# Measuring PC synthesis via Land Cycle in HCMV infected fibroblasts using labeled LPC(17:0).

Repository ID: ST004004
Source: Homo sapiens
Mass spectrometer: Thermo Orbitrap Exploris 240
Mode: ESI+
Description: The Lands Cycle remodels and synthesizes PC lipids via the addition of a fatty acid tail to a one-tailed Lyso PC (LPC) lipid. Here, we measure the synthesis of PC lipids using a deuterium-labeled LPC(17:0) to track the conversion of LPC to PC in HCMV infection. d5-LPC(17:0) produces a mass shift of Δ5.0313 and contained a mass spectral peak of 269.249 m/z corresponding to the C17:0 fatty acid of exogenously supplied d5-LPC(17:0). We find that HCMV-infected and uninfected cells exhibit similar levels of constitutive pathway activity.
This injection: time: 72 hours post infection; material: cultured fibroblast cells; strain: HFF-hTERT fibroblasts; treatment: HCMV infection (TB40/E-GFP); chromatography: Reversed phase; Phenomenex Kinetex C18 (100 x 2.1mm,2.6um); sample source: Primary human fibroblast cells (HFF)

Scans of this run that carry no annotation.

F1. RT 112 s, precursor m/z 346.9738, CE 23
- Dominant: 346.9736
- Major: 291.0019; 305.0177
- Trace: 76.9961; 87.1069; 92.8957; 108.8511; 157.0470; 202.0656; 262.9706; 272.9910; 276.9859; 304.9266; 305.0431; 309.0123; 323.0282; 332.9562

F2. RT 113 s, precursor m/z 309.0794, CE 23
- Dominant: 174.0583; 309.0832
- Minor: 235.0578; 263.1214; 290.9111

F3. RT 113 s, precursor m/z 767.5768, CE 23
- Dominant: 100.0199; 114.1341; 169.0628; 181.9363; 267.9140; 287.9648; 327.3673; 392.6528; 491.8367; 516.8779; 693.1394; 697.1585; 763.4843

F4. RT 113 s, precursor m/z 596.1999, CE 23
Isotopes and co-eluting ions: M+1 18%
- Dominant: 596.1999
- Trace: 104.1109; 127.0350; 202.0658; 350.1601

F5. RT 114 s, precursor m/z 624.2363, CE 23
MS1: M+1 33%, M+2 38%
- Dominant: 331.1132
- Major: 286.2523; 295.1025; 332.1173; 369.1214
- Minor: 96.1117; 98.0334; 100.0722; 110.0532; 110.1094; 113.0347; 221.0844; 224.2388; 253.1948; 266.2828; 594.7061

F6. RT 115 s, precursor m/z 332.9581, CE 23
- Dominant: 332.9580
- Minor: 276.9860; 291.0019
- Trace: 62.9817; 273.1093; 302.9467; 305.0175; 309.0126; 316.0971; 318.9429

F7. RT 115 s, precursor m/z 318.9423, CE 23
- Dominant: 305.0175
- Major: 318.9423
- Minor: 275.0068
- Trace: 276.9860; 287.0070; 291.0011

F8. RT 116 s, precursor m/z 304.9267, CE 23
- Dominant: 291.0016
- Minor: 260.9910; 304.9267
- Trace: 272.9907; 275.0067; 276.9861

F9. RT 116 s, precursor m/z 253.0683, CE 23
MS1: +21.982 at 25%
- Dominant: 253.0683
- Minor: 198.9751
- Trace: 61.0469; 139.0723; 149.8615; 157.8048; 189.0917; 204.9161; 221.1149

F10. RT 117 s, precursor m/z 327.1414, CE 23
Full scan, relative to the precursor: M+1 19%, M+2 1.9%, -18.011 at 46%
- Dominant: 327.1413
- Trace: 271.0785

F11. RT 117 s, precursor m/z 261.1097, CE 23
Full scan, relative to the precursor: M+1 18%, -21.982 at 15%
- Dominant: 261.1096
- Trace: 55.9435; 128.1718; 132.0063; 211.9965; 246.9752; 248.9724

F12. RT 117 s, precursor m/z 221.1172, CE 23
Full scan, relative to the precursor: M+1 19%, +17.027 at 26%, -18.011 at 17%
- Dominant: 221.1170
- Trace: 161.0960

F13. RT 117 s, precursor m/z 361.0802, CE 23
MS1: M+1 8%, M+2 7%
- Dominant: 276.9862
- Trace: 50.9617; 63.0731; 179.0112; 217.9639; 262.9709; 294.9966; 318.9425; 336.9544; 346.9903

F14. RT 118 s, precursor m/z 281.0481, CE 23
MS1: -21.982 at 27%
- Dominant: 281.0502
- Major: 83.0492
- Minor: 55.0178; 104.8931; 116.8705; 165.0912; 221.1534; 235.1747; 248.9541

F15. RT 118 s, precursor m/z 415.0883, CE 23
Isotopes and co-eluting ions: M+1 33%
- Dominant: 415.0881
- Trace: 109.0380; 119.0855; 203.1637; 269.0767; 297.0316; 400.9131

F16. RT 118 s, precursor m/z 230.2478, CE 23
- Dominant: 230.2477
- Major: 217.0194
- Minor: 201.0245
- Trace: 187.0090; 199.0089; 203.0039; 213.0243

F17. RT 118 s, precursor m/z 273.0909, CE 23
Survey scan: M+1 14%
- Dominant: 273.0912
- Minor: 260.9911
- Trace: 54.0257; 103.9716; 152.8119; 187.9511; 232.7548; 237.0540; 250.0701; 254.9963

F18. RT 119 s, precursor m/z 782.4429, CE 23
- Dominant: 430.6968; 432.6931; 490.6528
- Major: 314.7802; 372.7388; 488.6555; 492.6508; 548.6129; 550.6086; 606.5691; 608.5673
- Minor: 122.1257; 196.8651; 254.8238; 256.8215; 434.6914; 471.4107; 480.2257; 546.6115; 576.3104; 590.9998; 688.7210

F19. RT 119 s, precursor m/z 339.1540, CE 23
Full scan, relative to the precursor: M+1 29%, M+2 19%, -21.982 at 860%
- Dominant: 339.1553
- Major: 62.9817
- Trace: 60.9060; 87.9806; 97.8885; 187.1741; 306.9242; 320.9399; 321.1678

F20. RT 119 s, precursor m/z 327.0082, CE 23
- Dominant: 271.0789

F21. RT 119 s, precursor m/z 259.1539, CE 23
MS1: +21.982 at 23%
- Dominant: 245.0506; 246.9755
- Major: 203.1064
- Minor: 50.0462; 80.9479; 161.0609; 215.0402; 226.0141

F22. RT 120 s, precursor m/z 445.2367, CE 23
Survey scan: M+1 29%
- Dominant: 445.2368
- Trace: 53.0817; 93.8607; 235.2584; 327.1413; 359.0289

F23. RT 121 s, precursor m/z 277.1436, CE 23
- Dominant: 262.9706
- Minor: 235.1692; 246.9757; 277.1412
- Trace: 149.0233; 183.1168; 201.1273; 258.9757; 259.1701; 263.9704

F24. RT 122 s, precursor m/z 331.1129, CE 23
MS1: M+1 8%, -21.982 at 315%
- Dominant: 331.1127
- Major: 62.9817
- Trace: 213.0493; 231.0612; 253.1308; 257.0397; 305.1328

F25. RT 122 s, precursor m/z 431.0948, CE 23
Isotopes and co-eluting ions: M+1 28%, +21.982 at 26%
- Dominant: 431.0947
- Minor: 274.0991
- Trace: 80.9480; 104.0975; 114.8530; 181.2082; 185.1096; 361.0252

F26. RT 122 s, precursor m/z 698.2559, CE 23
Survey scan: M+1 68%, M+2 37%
- Dominant: 221.0848; 369.1224
- Major: 218.9443; 239.0950; 295.1028; 336.7722; 379.3254; 425.4962; 466.8850; 479.8116; 510.5804; 679.0402

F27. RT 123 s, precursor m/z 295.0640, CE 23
- Dominant: 295.0627
- Major: 145.0054; 221.1176; 277.2164
- Minor: 85.0283; 123.8455; 161.2117; 212.8027; 238.1744; 262.9713

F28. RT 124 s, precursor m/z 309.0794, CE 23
- Dominant: 174.0584; 309.0822
- Major: 80.9478
- Minor: 235.0582; 263.1208; 297.7457

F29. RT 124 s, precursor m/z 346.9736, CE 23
- Dominant: 291.0017; 305.0175; 346.9735
- Minor: 309.0122
- Trace: 137.1328; 272.9916; 276.9857; 323.0282; 332.9573

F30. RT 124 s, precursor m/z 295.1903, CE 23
- Dominant: 295.1876
- Minor: 51.8982; 65.0035; 145.0051; 221.1169; 249.1844; 262.9710; 270.2957

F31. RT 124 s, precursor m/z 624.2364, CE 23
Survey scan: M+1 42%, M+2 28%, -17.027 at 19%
- Dominant: 239.0956; 295.1040; 331.1124
- Major: 66.9206; 96.0886; 150.0583; 176.7828; 268.7946; 286.0476; 510.0881; 550.9666; 572.8857

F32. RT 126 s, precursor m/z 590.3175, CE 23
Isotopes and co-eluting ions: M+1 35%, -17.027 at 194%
- Dominant: 576.9117
- Major: 74.9835; 95.9012; 220.1789; 220.2280; 301.1383; 454.2119; 523.0350

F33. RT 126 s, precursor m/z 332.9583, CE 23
- Dominant: 332.9580
- Minor: 276.9866; 291.0020
- Trace: 62.9817; 80.9480; 275.0078; 305.0176; 309.0122; 318.9429

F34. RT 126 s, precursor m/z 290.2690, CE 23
- Dominant: 290.2690
- Major: 276.9861
- Trace: 246.9756; 258.9753; 260.9914; 262.9706; 272.9911

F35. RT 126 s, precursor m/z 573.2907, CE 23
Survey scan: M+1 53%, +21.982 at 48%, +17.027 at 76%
- Dominant: 498.9346
- Minor: 117.5722; 157.3187; 365.8532; 438.5365

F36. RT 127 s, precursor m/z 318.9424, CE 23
- Dominant: 305.0174
- Major: 318.9422
- Minor: 275.0068
- Trace: 276.9860; 287.0070; 291.0020; 304.9262

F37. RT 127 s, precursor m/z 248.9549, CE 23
- Dominant: 248.9550
- Trace: 53.9166; 57.9444; 145.9330; 203.1433; 231.1744

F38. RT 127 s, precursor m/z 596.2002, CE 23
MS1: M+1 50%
- Dominant: 596.2000
- Trace: 123.9041; 177.0400; 263.0625; 265.9391; 267.0028; 305.2410; 405.0115

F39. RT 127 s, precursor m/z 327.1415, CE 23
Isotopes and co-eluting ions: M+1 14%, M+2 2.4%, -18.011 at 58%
- Dominant: 327.1413
- Trace: 271.0785

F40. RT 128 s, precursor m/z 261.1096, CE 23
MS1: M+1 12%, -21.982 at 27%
- Dominant: 261.1097
- Trace: 102.0737; 191.8853; 194.9096; 199.8803; 246.9755; 256.2706

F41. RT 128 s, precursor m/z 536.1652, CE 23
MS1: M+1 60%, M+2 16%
- Dominant: 299.0616
- Major: 281.0508; 319.1327; 415.0357; 503.1061
- Minor: 104.0379; 357.8903

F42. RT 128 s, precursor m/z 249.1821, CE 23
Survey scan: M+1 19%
- Dominant: 249.1824
- Trace: 202.0654; 231.1739

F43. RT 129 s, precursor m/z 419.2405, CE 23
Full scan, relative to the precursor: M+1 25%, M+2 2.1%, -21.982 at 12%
- Dominant: 419.2402

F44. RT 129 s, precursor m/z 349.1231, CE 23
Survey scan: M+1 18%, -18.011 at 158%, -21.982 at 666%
- Dominant: 349.1233
- Major: 189.0498; 289.1020
- Minor: 233.0392
- Trace: 53.0843; 59.9906; 62.9817; 64.9518; 98.1262; 190.8116; 248.9211; 293.0009; 331.3364

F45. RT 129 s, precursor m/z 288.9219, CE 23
- Dominant: 220.9346
- Major: 90.9766; 102.0001; 275.0063; 280.0505

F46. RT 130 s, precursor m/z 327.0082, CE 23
- Dominant: 271.0787

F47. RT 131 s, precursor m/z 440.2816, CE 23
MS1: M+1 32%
- Dominant: 311.1294
- Minor: 80.9478; 425.9519; 440.2807
- Trace: 62.0705; 64.0154; 82.0736; 225.0526; 228.9447; 234.7576; 292.9973; 426.9483

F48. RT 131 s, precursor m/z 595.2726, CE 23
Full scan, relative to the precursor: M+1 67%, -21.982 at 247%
- Dominant: 595.2722
- Trace: 103.9524; 179.8662; 193.0849; 202.0657; 240.7680; 449.8203; 521.1989

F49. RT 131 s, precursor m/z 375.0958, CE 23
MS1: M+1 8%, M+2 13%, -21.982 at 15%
- Dominant: 291.0017
- Major: 276.9867
- Minor: 309.0118
- Trace: 245.8650; 249.8564; 315.9749; 324.1567; 332.9590; 350.9682; 355.2459

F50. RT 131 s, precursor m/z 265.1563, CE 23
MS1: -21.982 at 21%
- Dominant: 209.1166
- Major: 56.0769; 62.0369; 153.1018

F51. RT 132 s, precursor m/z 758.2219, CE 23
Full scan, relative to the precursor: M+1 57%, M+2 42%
- Dominant: 299.0616
- Major: 355.0697; 359.0287; 415.0369; 429.0883; 503.1072
- Minor: 80.9480; 221.0847; 239.0951; 281.0512; 331.1131
- Trace: 82.9449; 91.0763; 149.0452; 167.0556; 195.0189; 225.0433; 283.0321; 285.0101; 295.1036; 341.0185; 758.2224

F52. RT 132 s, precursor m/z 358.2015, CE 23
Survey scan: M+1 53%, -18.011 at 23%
- Dominant: 130.0702; 161.8954; 297.2432; 358.2040

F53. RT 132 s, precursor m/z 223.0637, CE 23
- Dominant: 223.0635
- Minor: 167.1426
- Trace: 73.0648; 115.0895; 181.1593; 191.1049; 205.1584

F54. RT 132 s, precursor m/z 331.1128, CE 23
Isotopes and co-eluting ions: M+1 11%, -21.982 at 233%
- Dominant: 331.1126
- Major: 62.9817
- Trace: 80.9478; 213.0497; 231.0603; 305.1325

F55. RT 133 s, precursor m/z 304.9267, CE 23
- Dominant: 291.0018
- Minor: 260.9915; 304.9274
- Trace: 272.9904; 275.0070; 276.9859

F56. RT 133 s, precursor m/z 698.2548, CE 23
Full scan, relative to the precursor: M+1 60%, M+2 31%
- Dominant: 80.9478; 295.1039; 331.1124; 369.1218
- Major: 102.8964; 139.9874; 484.7454; 569.2598; 618.4875

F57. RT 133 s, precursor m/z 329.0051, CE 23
- Dominant: 187.0753; 212.7559; 312.2053

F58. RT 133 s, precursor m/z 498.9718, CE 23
- Dominant: 441.0121
- Major: 80.9479; 331.1132
- Minor: 256.0448; 281.7981; 424.9507

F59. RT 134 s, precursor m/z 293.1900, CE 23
- Dominant: 293.1896
- Major: 278.9830
- Trace: 85.8858; 189.0494; 221.0902; 261.8297; 287.1954

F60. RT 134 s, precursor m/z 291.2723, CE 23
- Dominant: 276.9863; 291.2725
- Minor: 260.9916; 277.9869
- Trace: 246.9759; 258.9755; 262.9709
